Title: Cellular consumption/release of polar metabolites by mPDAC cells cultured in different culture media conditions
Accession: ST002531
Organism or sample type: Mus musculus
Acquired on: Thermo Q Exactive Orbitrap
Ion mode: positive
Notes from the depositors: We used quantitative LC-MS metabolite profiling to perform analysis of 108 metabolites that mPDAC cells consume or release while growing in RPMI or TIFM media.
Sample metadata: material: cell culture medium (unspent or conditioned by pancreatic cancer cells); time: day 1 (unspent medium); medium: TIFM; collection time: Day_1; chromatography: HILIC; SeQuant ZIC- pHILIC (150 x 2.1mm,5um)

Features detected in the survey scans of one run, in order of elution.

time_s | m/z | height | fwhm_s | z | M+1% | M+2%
696 | 276.075 | 4.2e4 | 13 | - | - | -
697 | 74.097 | 4.1e5 | 177 | - | - | -
697 | 140.156 | 2.8e5 | 22 | - | - | -
697 | 138.092 | 4.6e4 | 95 | - | - | -
697 | 250.192 | 4.0e4 | 30 | - | - | -
697 | 140.119 | 3.7e4 | 16 | - | - | -
698 | 134.118 | 7.0e5 | 14 | 1 | 7 | -
698 | 262.908 | 1.2e5 | 25 | - | - | -
698 | 257.107 | 9.9e4 | 11 | - | - | -
698 | 255.131 | 5.5e4 | 15 | - | - | -
698 | 212.082 | 4.2e4 | 23 | - | - | -
700 | 349.213 | 6.1e4 | 25 | - | - | -
702 | 599.141 | 6.9e4 | 12 | - | - | -
702 | 209.154 | 4.0e4 | 28 | - | - | -
703 | 584.090 | 9.3e4 | 12 | - | - | -
703 | 175.145 | 3.8e4 | 13 | - | - | -
703 | 404.866 | 3.7e4 | 16 | - | - | -
706 | 183.171 | 8.8e4 | 18 | - | - | -
706 | 300.892 | 7.9e4 | 22 | - | - | -
706 | 122.097 | 3.7e4 | 7 | - | - | -
707 | 142.948 | 2.1e5 | 29 | - | - | -
707 | 484.118 | 1.3e5 | 21 | - | - | -
707 | 183.975 | 1.0e5 | 24 | - | - | -
707 | 92.071 | 5.0e4 | 87 | - | - | -
707 | 184.134 | 3.9e4 | 22 | - | - | -
707 | 138.056 | 3.7e4 | 46 | - | - | -
708 | 157.081 | 2.3e5 | 62 | - | - | -
708 | 130.107 | 1.1e5 | 67 | - | - | -
708 | 331.155 | 8.6e4 | 13 | - | - | -
708 | 398.070 | 6.0e4 | 11 | - | - | -
708 | 135.077 | 4.1e4 | 21 | - | - | -
708 | 212.109 | 3.9e4 | 13 | - | - | -
708 | 340.885 | 3.6e4 | 18 | - | - | -
709 | 301.164 | 3.6e5 | 11 | - | - | -
709 | 291.131 | 2.7e5 | 10 | - | - | -
709 | 86.060 | 2.0e5 | 33 | - | - | -
709 | 318.125 | 8.8e4 | 36 | - | - | -
709 | 152.057 | 6.3e4 | 17 | - | - | -
709 | 114.062 | 4.5e4 | 35 | - | - | -
711 | 353.137 | 5.2e4 | 11 | - | - | -
711 | 145.986 | 4.6e4 | 104 | - | - | -
711 | 218.139 | 4.0e4 | 64 | - | - | -
712 | 608.239 | 1.4e5 | 12 | - | - | -
712 | 104.067 | 6.3e4 | 21 | - | - | -
713 | 364.066 | 2.0e5 | 13 | - | - | -
713 | 136.043 | 1.6e5 | 85 | - | - | -
713 | 638.083 | 4.9e4 | 15 | - | - | -
713 | 386.048 | 4.3e4 | 12 | - | - | -
714 | 333.087 | 3.8e4 | 30 | - | - | -
715 | 298.053 | 1.2e5 | 12 | - | - | -
715 | 315.159 | 1.2e5 | 12 | - | - | -
715 | 434.240 | 6.7e4 | 11 | - | - | -
715 | 424.002 | 6.0e4 | 7 | - | - | -
715 | 159.581 | 3.9e4 | 37 | - | - | -
715 | 352.064 | 3.8e4 | 11 | - | - | -
717 | 211.178 | 4.3e5 | 18 | - | - | -
717 | 177.051 | 1.9e5 | 12 | - | - | -
717 | 199.033 | 1.6e5 | 13 | - | - | -
717 | 127.039 | 1.5e5 | 12 | - | - | -
717 | 687.125 | 1.0e5 | 11 | - | - | -
717 | 709.108 | 9.5e4 | 11 | - | - | -
717 | 402.979 | 8.3e4 | 19 | - | - | -
717 | 471.060 | 8.1e4 | 21 | - | - | -
717 | 638.183 | 6.5e4 | 10 | - | - | -
717 | 284.054 | 6.4e4 | 12 | - | - | -
717 | 187.001 | 6.1e4 | 19 | - | - | -
717 | 339.015 | 4.5e4 | 16 | - | - | -
717 | 168.066 | 3.8e4 | 57 | - | - | -
718 | 283.020 | 1.0e6 | 13 | 1 | 7 | -
718 | 449.078 | 6.3e5 | 16 | 1 | 15 | 11
718 | 261.038 | 5.6e5 | 13 | 1 | 8 | -
718 | 225.016 | 3.7e5 | 13 | 1 | 8 | -
718 | 243.027 | 2.5e5 | 15 | - | - | -
718 | 207.006 | 1.6e5 | 12 | - | - | -
718 | 543.051 | 1.4e5 | 8 | - | - | -
718 | 337.173 | 1.4e5 | 33 | - | - | -
718 | 388.159 | 1.0e5 | 11 | - | - | -
718 | 266.043 | 6.7e4 | 12 | - | - | -
718 | 226.108 | 4.3e4 | 54 | - | - | -
718 | 250.052 | 4.1e4 | 16 | - | - | -
718 | 299.148 | 3.6e4 | 24 | - | - | -
719 | 203.151 | 4.5e5 | 19 | 1 | 10 | -
719 | 360.997 | 1.0e5 | 17 | - | - | -
719 | 427.066 | 4.9e4 | 10 | - | - | -
719 | 356.042 | 4.1e4 | 12 | - | - | -
719 | 122.027 | 3.8e4 | 36 | - | - | -
720 | 305.002 | 1.3e5 | 17 | - | - | -
720 | 521.068 | 1.1e5 | 11 | - | - | -
720 | 424.009 | 6.9e4 | 6 | - | - | -
720 | 204.027 | 6.3e4 | 13 | - | - | -
720 | 159.525 | 6.0e4 | 6 | - | - | -
720 | 565.032 | 4.3e4 | 12 | - | - | -
721 | 216.688 | 2.9e5 | 19 | - | - | -
721 | 246.171 | 3.8e4 | 47 | - | - | -
721 | 208.983 | 3.7e4 | 19 | - | - | -
723 | 277.104 | 7.9e5 | 11 | 1 | 11 | -
723 | 370.074 | 8.7e4 | 12 | - | - | -
723 | 339.056 | 4.7e4 | 21 | - | - | -
723 | 157.074 | 3.8e4 | 36 | - | - | -
724 | 287.137 | 2.1e5 | 12 | - | - | -
724 | 192.160 | 4.0e4 | 12 | - | - | -
725 | 300.180 | 2.1e5 | 15 | - | - | -
725 | 251.097 | 7.3e4 | 33 | - | - | -
725 | 216.186 | 5.4e4 | 15 | - | - | -
728 | 227.126 | 9.5e5 | 61 | 1 | 9 | -
728 | 265.199 | 3.6e4 | 32 | - | - | -
729 | 476.190 | 1.6e5 | 24 | 1 | 26 | -
729 | 114.071 | 4.9e4 | 18 | - | - | -
729 | 314.196 | 4.3e4 | 18 | - | - | -
729 | 107.100 | 4.2e4 | 19 | - | - | -
729 | 340.885 | 3.9e4 | 15 | - | - | -
729 | 242.908 | 3.7e4 | 21 | - | - | -
730 | 315.199 | 3.4e5 | 15 | - | - | -
730 | 220.926 | 9.2e4 | 17 | - | - | -
730 | 104.060 | 3.7e4 | 15 | - | - | -
731 | 164.930 | 1.3e5 | 38 | - | - | -
731 | 380.896 | 4.2e4 | 56 | - | - | -
732 | 162.097 | 9.8e5 | 64 | - | - | -
732 | 110.072 | 4.4e4 | 57 | - | - | -
732 | 175.120 | 4.3e4 | 29 | - | - | -
732 | 300.892 | 3.9e4 | 23 | - | - | -
735 | 105.043 | 8.6e5 | 21 | 1 | 5 | -
735 | 115.064 | 6.7e4 | 69 | - | - | -
735 | 261.953 | 4.5e4 | 21 | - | - | -
735 | 402.877 | 4.2e4 | 36 | - | - | -
736 | 300.133 | 3.0e5 | 17 | - | - | -
736 | 114.062 | 4.1e4 | 36 | - | - | -
737 | 157.170 | 4.8e5 | 70 | 1 | 11 | -
738 | 262.125 | 8.1e4 | 30 | - | - | -
738 | 290.099 | 6.4e4 | 17 | - | - | -
738 | 405.200 | 5.1e4 | 53 | - | - | -
738 | 322.911 | 3.8e4 | 33 | - | - | -
740 | 318.143 | 1.0e5 | 16 | - | - | -
741 | 424.002 | 5.5e4 | 18 | - | - | -
741 | 79.990 | 4.8e4 | 56 | - | - | -
742 | 302.148 | 8.4e4 | 42 | - | - | -
742 | 213.095 | 6.1e4 | 12 | - | - | -
743 | 212.954 | 4.2e4 | 12 | - | - | -
743 | 155.118 | 3.7e4 | 91 | - | - | -
745 | 164.129 | 9.0e5 | 24 | 1 | 9 | -
745 | 308.082 | 8.8e4 | 15 | - | - | -
745 | 342.203 | 7.4e4 | 36 | - | - | -
745 | 122.082 | 4.0e4 | 98 | - | - | -
745 | 183.079 | 3.8e4 | 49 | - | - | -
746 | 372.191 | 1.7e5 | 13 | - | - | -
746 | 657.125 | 1.3e5 | 16 | 1 | 39 | -
746 | 212.087 | 1.0e5 | 16 | - | - | -
746 | 679.106 | 5.7e4 | 13 | - | - | -
746 | 212.109 | 5.1e4 | 7 | - | - | -
746 | 70.358 | 4.8e4 | 12 | - | - | -
746 | 306.076 | 3.8e4 | 16 | - | - | -
747 | 635.142 | 5.2e5 | 15 | 1 | 23 | 11
747 | 86.060 | 2.1e5 | 60 | - | - | -
747 | 632.224 | 2.1e5 | 13 | - | - | -
747 | 315.159 | 1.7e5 | 13 | - | - | -
747 | 250.052 | 9.0e4 | 15 | - | - | -
747 | 275.104 | 7.9e4 | 11 | - | - | -
747 | 262.051 | 7.6e4 | 11 | - | - | -
747 | 180.087 | 7.4e4 | 59 | - | - | -
747 | 424.056 | 5.3e4 | 6 | - | - | -
748 | 377.146 | 6.7e5 | 15 | - | - | -
748 | 287.137 | 3.7e5 | 13 | - | - | -
748 | 317.118 | 2.3e5 | 13 | - | - | -
748 | 655.210 | 1.2e5 | 12 | - | - | -
748 | 269.127 | 6.9e4 | 11 | - | - | -
748 | 376.143 | 5.8e4 | 12 | - | - | -
748 | 137.083 | 5.4e4 | 70 | - | - | -
748 | 293.223 | 5.2e4 | 128 | - | - | -
748 | 246.134 | 5.0e4 | 49 | - | - | -
748 | 185.077 | 4.7e4 | 13 | - | - | -
748 | 677.190 | 4.1e4 | 12 | - | - | -
749 | 249.156 | 1.4e5 | 12 | - | - | -
749 | 136.049 | 6.3e4 | 41 | - | - | -
749 | 484.118 | 6.3e4 | 16 | - | - | -
749 | 277.096 | 4.3e4 | 30 | - | - | -
751 | 556.139 | 5.0e4 | 13 | - | - | -
751 | 574.199 | 4.7e4 | 13 | - | - | -
751 | 253.192 | 3.9e4 | 37 | - | - | -
753 | 261.122 | 4.8e5 | 40 | - | - | -
753 | 316.189 | 6.0e4 | 46 | - | - | -
754 | 128.954 | 2.4e5 | 38 | - | - | -
754 | 272.118 | 1.8e5 | 15 | - | - | -
754 | 335.159 | 4.4e4 | 36 | - | - | -
755 | 105.043 | 7.5e5 | 21 | - | - | -
755 | 400.888 | 5.9e4 | 35 | - | - | -
757 | 308.092 | 1.8e5 | 28 | - | - | -
757 | 257.100 | 4.5e4 | 10 | - | - | -
757 | 94.053 | 3.9e4 | 32 | - | - | -
759 | 138.059 | 1.1e5 | 26 | - | - | -
759 | 164.921 | 1.1e5 | 12 | - | - | -
759 | 711.127 | 5.2e4 | 13 | - | - | -
763 | 142.939 | 2.0e5 | 16 | - | - | -
763 | 262.889 | 1.4e5 | 11 | - | - | -
763 | 257.933 | 1.1e5 | 10 | - | - | -
763 | 258.182 | 3.8e4 | 53 | - | - | -
764 | 183.966 | 1.4e5 | 16 | - | - | -
764 | 252.978 | 1.0e5 | 10 | - | - | -
764 | 137.984 | 6.2e4 | 10 | - | - | -
765 | 189.160 | 3.0e5 | 22 | - | - | -
766 | 198.190 | 5.5e5 | 20 | - | - | -
766 | 213.095 | 7.4e4 | 25 | - | - | -
766 | 215.095 | 7.1e4 | 32 | - | - | -
766 | 299.055 | 6.1e4 | 17 | - | - | -
766 | 353.998 | 5.0e4 | 11 | - | - | -
766 | 212.082 | 4.5e4 | 7 | - | - | -
767 | 212.085 | 1.3e5 | 82 | - | - | -
767 | 193.035 | 1.3e5 | 11 | - | - | -
767 | 212.087 | 9.1e4 | 17 | - | - | -
767 | 216.082 | 7.4e4 | 6 | - | - | -
767 | 129.019 | 7.2e4 | 8 | - | - | -
767 | 244.119 | 6.8e4 | 90 | - | - | -
767 | 356.948 | 4.8e4 | 13 | - | - | -
767 | 276.145 | 4.3e4 | 102 | - | - | -
767 | 197.187 | 4.3e4 | 16 | - | - | -
769 | 230.991 | 3.0e5 | 8 | - | - | -
769 | 221.037 | 2.8e5 | 10 | - | - | -
769 | 214.100 | 1.6e5 | 45 | - | - | -
769 | 334.966 | 1.3e5 | 12 | - | - | -
769 | 407.044 | 1.3e5 | 8 | - | - | -
769 | 296.098 | 5.4e4 | 8 | - | - | -
769 | 212.109 | 4.9e4 | 11 | - | - | -
769 | 424.057 | 4.9e4 | 6 | - | - | -
769 | 262.064 | 4.8e4 | 7 | - | - | -
769 | 419.316 | 4.4e4 | 69 | - | - | -
770 | 212.106 | 1.3e5 | 52 | - | - | -
770 | 236.056 | 1.2e5 | 8 | - | - | -
770 | 253.047 | 5.1e4 | 7 | - | - | -
770 | 216.067 | 4.7e4 | 13 | - | - | -
770 | 190.164 | 3.8e4 | 13 | - | - | -
770 | 313.035 | 3.7e4 | 11 | - | - | -
771 | 234.078 | 8.4e5 | 12 | 1 | 9 | -
771 | 297.058 | 4.1e5 | 17 | 1 | 18 | -
771 | 429.026 | 7.5e4 | 9 | - | - | -
771 | 275.104 | 5.6e4 | 11 | - | - | -
771 | 184.109 | 4.6e4 | 100 | - | - | -
772 | 407.031 | 7.9e4 | 10 | - | - | -
772 | 168.069 | 6.8e4 | 10 | - | - | -
772 | 187.108 | 6.5e4 | 12 | - | - | -
772 | 326.197 | 6.1e4 | 93 | - | - | -
772 | 202.108 | 5.2e4 | 47 | - | - | -
772 | 451.009 | 5.2e4 | 6 | - | - | -
772 | 257.223 | 4.7e4 | 14 | - | - | -
772 | 181.134 | 4.6e4 | 23 | - | - | -
773 | 236.999 | 4.9e5 | 18 | 1 | 8 | -
773 | 339.346 | 3.8e5 | 221 | - | - | -
773 | 172.097 | 9.3e4 | 203 | - | - | -
773 | 256.031 | 9.2e4 | 20 | - | - | -
773 | 306.182 | 7.7e4 | 54 | - | - | -
773 | 89.079 | 7.5e4 | 72 | - | - | -
773 | 278.025 | 6.9e4 | 12 | - | - | -
773 | 160.076 | 5.5e4 | 19 | - | - | -
773 | 196.081 | 5.5e4 | 14 | - | - | -
773 | 177.128 | 4.9e4 | 13 | - | - | -
773 | 167.082 | 4.8e4 | 49 | - | - | -
773 | 201.113 | 4.7e4 | 21 | - | - | -
773 | 165.068 | 4.3e4 | 11 | - | - | -
773 | 163.076 | 3.8e4 | 80 | - | - | -
775 | 133.102 | 5.6e5 | 19 | - | - | -
775 | 138.108 | 1.4e5 | 7 | - | - | -
775 | 226.181 | 1.1e5 | 66 | - | - | -
775 | 384.323 | 1.0e5 | 18 | - | - | -
775 | 159.576 | 6.1e4 | 31 | - | - | -
775 | 218.212 | 6.1e4 | 23 | - | - | -
775 | 252.973 | 5.4e4 | 9 | - | - | -
775 | 278.013 | 5.2e4 | 13 | - | - | -
775 | 586.861 | 5.1e4 | 10 | - | - | -
775 | 79.115 | 4.0e4 | 7 | - | - | -
775 | 274.202 | 3.9e4 | 7 | - | - | -
775 | 172.110 | 3.8e4 | 30 | - | - | -
776 | 258.981 | 1.0e5 | 27 | - | - | -
776 | 156.139 | 7.6e4 | 29 | - | - | -
776 | 553.820 | 7.1e4 | 6 | - | - | -
776 | 159.460 | 6.5e4 | 24 | - | - | -
776 | 394.353 | 6.1e4 | 7 | - | - | -
776 | 246.171 | 6.0e4 | 25 | - | - | -
776 | 318.301 | 5.5e4 | 46 | - | - | -
776 | 154.087 | 5.2e4 | 40 | - | - | -
776 | 138.067 | 4.7e4 | 14 | - | - | -
776 | 350.327 | 4.1e4 | 14 | - | - | -
776 | 115.618 | 4.1e4 | 7 | - | - | -
776 | 284.198 | 3.9e4 | 96 | - | - | -
776 | 122.097 | 3.8e4 | 14 | - | - | -
776 | 222.149 | 3.7e4 | 11 | - | - | -
777 | 138.120 | 2.0e5 | 11 | - | - | -
777 | 138.109 | 1.9e5 | 18 | - | - | -
777 | 133.107 | 1.6e5 | 11 | - | - | -
777 | 105.074 | 1.5e5 | 7 | - | - | -
777 | 140.119 | 1.3e5 | 24 | - | - | -
777 | 135.104 | 1.1e5 | 20 | - | - | -
777 | 222.113 | 1.0e5 | 17 | - | - | -
777 | 139.051 | 8.6e4 | 12 | - | - | -
777 | 116.075 | 6.5e4 | 6 | - | - | -
777 | 391.070 | 5.7e4 | 15 | - | - | -
777 | 114.092 | 4.7e4 | 41 | - | - | -
777 | 198.124 | 4.4e4 | 46 | - | - | -
777 | 142.123 | 4.2e4 | 90 | - | - | -
777 | 165.626 | 3.8e4 | 15 | - | - | -
778 | 137.111 | 8.3e5 | 19 | - | - | -
778 | 120.104 | 7.7e5 | 20 | - | - | -
778 | 133.091 | 3.4e5 | 14 | - | - | -
778 | 174.149 | 8.3e4 | 102 | - | - | -
778 | 188.445 | 8.2e4 | 11 | - | - | -
778 | 97.076 | 5.5e4 | 32 | - | - | -
778 | 523.469 | 5.3e4 | 30 | - | - | -
778 | 175.054 | 5.0e4 | 20 | - | - | -
778 | 350.418 | 5.0e4 | 18 | - | - | -
778 | 680.480 | 5.0e4 | 44 | - | - | -
778 | 117.068 | 4.2e4 | 7 | - | - | -
778 | 158.611 | 4.2e4 | 18 | - | - | -
778 | 395.816 | 4.0e4 | 11 | - | - | -
778 | 184.731 | 3.8e4 | 23 | - | - | -
779 | 70.065 | 9.0e5 | 14 | 1 | 4 | -
779 | 135.085 | 8.7e5 | 14 | - | - | -
779 | 210.090 | 6.1e5 | 17 | 1 | 9 | -
779 | 159.518 | 1.3e5 | 18 | - | - | -
779 | 116.075 | 1.1e5 | 12 | - | - | -
779 | 195.088 | 9.6e4 | 38 | - | - | -
779 | 190.050 | 8.0e4 | 21 | - | - | -
779 | 151.016 | 7.4e4 | 13 | - | - | -
779 | 865.323 | 7.4e4 | 31 | - | - | -
779 | 208.134 | 6.5e4 | 36 | - | - | -
779 | 440.386 | 6.4e4 | 55 | - | - | -
779 | 309.152 | 5.5e4 | 6 | - | - | -
779 | 245.195 | 5.3e4 | 32 | - | - | -
779 | 392.288 | 5.0e4 | 28 | - | - | -
779 | 128.350 | 4.7e4 | 26 | - | - | -
779 | 250.889 | 4.7e4 | 35 | - | - | -
779 | 119.328 | 4.5e4 | 20 | - | - | -
779 | 119.040 | 4.5e4 | 12 | - | - | -
779 | 261.160 | 4.4e4 | 18 | - | - | -
779 | 401.248 | 4.4e4 | 7 | - | - | -
779 | 109.809 | 4.1e4 | 23 | - | - | -
779 | 152.945 | 4.0e4 | 10 | - | - | -
781 | 83.061 | 1.0e6 | 49 | - | - | -
781 | 265.188 | 3.7e5 | 8 | - | - | -
781 | 344.186 | 2.4e5 | 12 | - | - | -
781 | 155.079 | 2.3e5 | 14 | - | - | -
781 | 270.205 | 1.4e5 | 10 | - | - | -
781 | 159.516 | 1.2e5 | 26 | - | - | -
781 | 214.100 | 9.9e4 | 12 | - | - | -
781 | 662.503 | 6.9e4 | 17 | - | - | -
781 | 416.216 | 6.4e4 | 17 | - | - | -
781 | 136.062 | 6.1e4 | 72 | - | - | -
781 | 216.328 | 5.6e4 | 24 | - | - | -
781 | 336.150 | 5.5e4 | 11 | - | - | -
781 | 74.024 | 5.2e4 | 15 | - | - | -
781 | 159.458 | 5.1e4 | 35 | - | - | -
781 | 271.363 | 4.9e4 | 17 | - | - | -
781 | 301.950 | 4.7e4 | 12 | - | - | -
781 | 245.150 | 4.7e4 | 104 | - | - | -
781 | 162.562 | 4.7e4 | 11 | - | - | -
781 | 270.160 | 4.6e4 | 8 | - | - | -
781 | 432.281 | 4.1e4 | 7 | - | - | -
781 | 85.197 | 3.8e4 | 8 | - | - | -
782 | 139.112 | 1.5e5 | 24 | - | - | -
782 | 135.587 | 1.2e5 | 14 | - | - | -
782 | 130.107 | 1.2e5 | 37 | - | - | -
782 | 638.084 | 1.1e5 | 23 | - | - | -
782 | 120.084 | 1.1e5 | 10 | - | - | -
782 | 201.160 | 9.4e4 | 66 | - | - | -
782 | 224.129 | 8.9e4 | 25 | - | - | -
782 | 275.039 | 7.9e4 | 14 | - | - | -
782 | 160.181 | 7.8e4 | 14 | - | - | -
782 | 74.060 | 7.8e4 | 23 | - | - | -
782 | 424.004 | 7.8e4 | 20 | - | - | -
782 | 145.986 | 6.9e4 | 18 | - | - | -
782 | 240.171 | 6.9e4 | 36 | - | - | -
782 | 349.203 | 6.7e4 | 10 | - | - | -
782 | 297.021 | 6.1e4 | 19 | - | - | -
782 | 294.447 | 5.2e4 | 25 | - | - | -
782 | 256.783 | 5.1e4 | 20 | - | - | -
782 | 173.129 | 5.0e4 | 25 | - | - | -
782 | 388.255 | 4.9e4 | 24 | - | - | -
782 | 128.709 | 4.8e4 | 17 | - | - | -
782 | 154.123 | 4.6e4 | 23 | - | - | -
782 | 192.273 | 4.2e4 | 26 | - | - | -
782 | 98.002 | 3.9e4 | 10 | - | - | -
782 | 86.420 | 3.7e4 | 16 | - | - | -
783 | 177.062 | 4.1e5 | 14 | - | - | -
783 | 133.104 | 3.0e5 | 19 | - | - | -
783 | 133.081 | 2.6e5 | 16 | - | - | -
783 | 74.079 | 1.9e5 | 22 | - | - | -
783 | 217.054 | 1.2e5 | 17 | - | - | -
783 | 177.087 | 1.1e5 | 17 | - | - | -
783 | 229.200 | 9.8e4 | 152 | - | - | -
783 | 331.134 | 8.3e4 | 10 | - | - | -
783 | 182.078 | 7.7e4 | 16 | - | - | -
783 | 246.207 | 6.9e4 | 14 | - | - | -
783 | 142.087 | 6.5e4 | 29 | - | - | -
783 | 350.414 | 6.3e4 | 16 | - | - | -
783 | 387.311 | 6.0e4 | 16 | - | - | -
783 | 252.145 | 5.9e4 | 30 | - | - | -
783 | 865.307 | 5.9e4 | 10 | - | - | -
783 | 344.228 | 5.3e4 | 43 | - | - | -
783 | 523.455 | 5.2e4 | 13 | - | - | -
783 | 183.113 | 4.9e4 | 29 | - | - | -
783 | 214.181 | 4.6e4 | 12 | - | - | -
783 | 256.176 | 4.6e4 | 24 | - | - | -
783 | 197.556 | 4.4e4 | 18 | - | - | -
783 | 97.534 | 4.2e4 | 14 | - | - | -
